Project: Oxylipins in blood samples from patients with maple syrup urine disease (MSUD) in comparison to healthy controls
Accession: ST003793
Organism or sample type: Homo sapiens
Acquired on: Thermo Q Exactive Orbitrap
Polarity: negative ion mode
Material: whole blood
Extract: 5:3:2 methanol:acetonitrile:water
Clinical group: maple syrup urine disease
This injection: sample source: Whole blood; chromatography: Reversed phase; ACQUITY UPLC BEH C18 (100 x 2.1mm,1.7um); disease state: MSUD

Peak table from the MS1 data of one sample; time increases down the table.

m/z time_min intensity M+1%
213.149 3.00 2.4e5 -
301.166 3.00 1.1e5 -
343.130 3.01 1.5e5 -
165.091 3.01 7.3e4 -
130.965 3.01 4.9e4 -
116.924 3.01 4.3e4 -
328.221 3.01 4.2e4 -
613.360 3.03 1.1e5 -
263.628 3.03 9.1e4 40
255.822 3.03 4.0e4 -
435.134 3.03 3.2e5 27
158.892 3.03 3.0e5 -
160.975 3.03 2.4e5 -
528.264 3.03 1.7e5 34
290.198 3.03 1.3e5 -
397.221 3.03 1.1e5 -
681.153 3.03 8.3e4 37
211.134 3.03 7.2e4 -
146.897 3.03 5.3e4 -
299.187 3.03 5.0e4 -
116.931 3.03 4.7e4 -
457.117 3.03 4.6e4 -
492.237 3.03 4.5e4 -
174.963 3.03 4.3e4 -
476.183 3.04 6.8e4 -
649.143 3.04 4.4e4 -
272.187 3.04 4.6e4 -
519.222 3.05 1.2e5 34
251.128 3.05 7.6e4 -
349.202 3.05 7.1e4 -
474.228 3.05 5.2e4 -
539.250 3.06 3.0e5 30
311.666 3.06 9.1e4 -
315.182 3.06 4.4e4 -
223.046 3.06 4.1e4 -
561.232 3.06 3.9e4 -
221.118 3.07 3.3e5 17
465.250 3.08 2.4e5 28
194.883 3.08 2.3e5 -
567.318 3.08 1.3e5 30
248.900 3.08 1.3e5 -
289.106 3.08 8.3e4 -
222.878 3.08 6.2e4 -
528.149 3.08 5.5e4 -
255.631 3.08 5.2e4 -
241.144 3.08 1.6e5 -
186.929 3.08 1.4e5 -
596.321 3.08 1.3e5 29
188.951 3.08 5.7e4 -
323.045 3.09 1.7e5 -
329.062 3.09 1.5e5 -
178.948 3.09 1.4e5 -
297.051 3.09 6.9e4 -
161.021 3.09 4.6e4 -
359.042 3.09 4.2e4 -
307.080 3.09 2.7e5 16
295.228 3.09 9.3e4 -
151.112 3.09 8.5e4 -
307.068 3.09 8.2e4 -
484.328 3.09 6.6e4 -
391.033 3.09 6.0e4 -
190.948 3.09 5.3e4 -
627.375 3.09 4.7e4 -
319.033 3.09 3.8e4 -
367.159 3.10 4.1e5 24
327.135 3.10 2.0e5 -
511.291 3.10 1.5e5 27
331.177 3.10 5.3e4 -
149.044 3.10 4.6e4 -
257.819 3.10 4.2e4 -
220.877 3.10 4.1e4 -
219.878 3.10 4.0e4 -
343.130 3.11 1.8e5 -
329.085 3.11 8.6e4 -
624.339 3.11 2.4e5 38
256.192 3.13 7.4e4 -
531.222 3.13 6.0e4 -
508.268 3.13 6.0e4 -
532.289 3.14 7.7e4 -
385.206 3.14 3.9e4 -
511.255 3.16 4.0e5 30
427.216 3.16 2.1e5 21
533.237 3.16 4.4e4 -
443.156 3.18 2.6e5 23
215.165 3.18 1.0e5 -
295.132 3.18 7.1e4 -
225.113 3.18 4.4e4 -
311.104 3.18 4.3e4 -
631.242 3.19 2.9e5 35
178.979 3.19 1.2e5 -
180.102 3.19 1.1e5 -
641.355 3.19 7.1e4 -
159.087 3.19 5.6e4 -
465.138 3.19 4.8e4 -
158.885 3.19 4.5e4 -
653.224 3.19 4.4e4 -
289.938 3.19 4.3e4 -
188.887 3.19 3.8e4 -
337.164 3.20 7.0e4 -
160.975 3.21 2.2e5 -
295.109 3.21 1.7e5 -
129.091 3.21 8.9e4 -
272.959 3.21 6.6e4 -
542.255 3.21 5.5e4 -
471.242 3.21 1.5e5 29
242.943 3.23 4.5e5 -
161.893 3.23 3.0e5 -
288.937 3.23 2.7e5 -
226.966 3.23 2.3e5 -
253.145 3.23 1.6e5 17
192.882 3.23 1.5e5 -
209.154 3.23 9.7e4 -
176.959 3.23 8.6e4 -
309.208 3.23 4.2e4 -
174.963 3.23 4.0e4 -
116.932 3.23 4.0e4 -
193.086 3.24 1.8e5 -
497.276 3.24 1.6e5 35
161.885 3.25 6.3e4 -
329.902 3.25 5.1e4 -
164.895 3.25 3.0e5 -
232.915 3.25 5.8e4 -
187.888 3.25 5.8e4 -
239.129 3.26 1.1e5 -
499.292 3.26 8.9e4 -
641.226 3.26 5.6e4 -
630.308 3.26 5.5e4 -
450.168 3.26 4.2e4 -
135.030 3.26 4.1e4 -
297.047 3.26 1.4e5 -
403.151 3.26 9.9e4 -
446.292 3.26 9.1e4 -
208.960 3.27 3.8e4 -
177.091 3.27 3.8e4 -
385.239 3.28 8.7e4 -
209.118 3.28 8.6e4 -
627.376 3.29 1.5e5 36
548.263 3.29 1.1e5 32
217.112 3.30 1.1e5 -
223.134 3.30 8.3e4 -
228.963 3.30 3.9e4 -
267.160 3.30 3.9e4 -
193.883 3.31 9.4e4 -
485.107 3.31 4.2e4 -
173.117 3.32 3.8e5 10
372.902 3.32 5.5e4 -
254.917 3.32 5.0e4 -
297.125 3.32 4.8e4 -
197.807 3.32 4.5e4 -
576.295 3.32 4.3e4 -
362.970 3.34 1.6e5 -
498.290 3.35 3.0e5 34
318.980 3.35 2.9e5 -
395.244 3.35 5.2e4 -
330.237 3.35 4.6e4 -
244.138 3.35 4.7e4 -
321.147 3.35 4.5e4 -
201.134 3.35 4.3e4 -
504.178 3.35 3.9e4 -
353.234 3.37 1.4e5 22
190.882 3.37 8.1e4 -
295.228 3.37 6.1e4 -
484.328 3.37 4.9e4 -
427.233 3.37 3.9e4 -
160.975 3.38 2.1e5 -
275.037 3.38 1.2e5 -
294.954 3.38 8.1e4 -
307.035 3.38 8.0e4 -
149.008 3.38 5.8e4 -
371.190 3.38 5.7e4 -
277.033 3.38 5.4e4 -
349.202 3.38 5.3e4 -
286.064 3.38 4.9e4 -
185.118 3.38 3.8e5 12
285.065 3.38 3.3e5 -
203.060 3.38 3.1e5 -
304.914 3.38 2.7e5 -
310.931 3.38 1.7e5 -
301.121 3.38 1.7e5 -
297.047 3.38 1.3e5 -
311.223 3.38 1.3e5 -
378.918 3.38 8.0e4 -
248.909 3.38 7.3e4 -
241.040 3.38 4.8e4 -
269.176 3.38 4.4e4 -
290.934 3.38 4.4e4 -
114.987 3.38 4.3e4 -
244.998 3.38 4.0e4 -
173.030 3.39 2.8e5 -
459.203 3.39 2.1e5 29
532.268 3.39 7.7e4 -
387.115 3.39 7.2e4 -
187.082 3.39 7.1e4 -
243.053 3.39 4.9e4 -
514.133 3.40 1.7e5 31
191.883 3.40 1.4e5 -
174.947 3.40 4.1e4 -
463.234 3.40 9.8e4 30
281.130 3.40 4.2e4 -
512.269 3.41 3.6e5 34
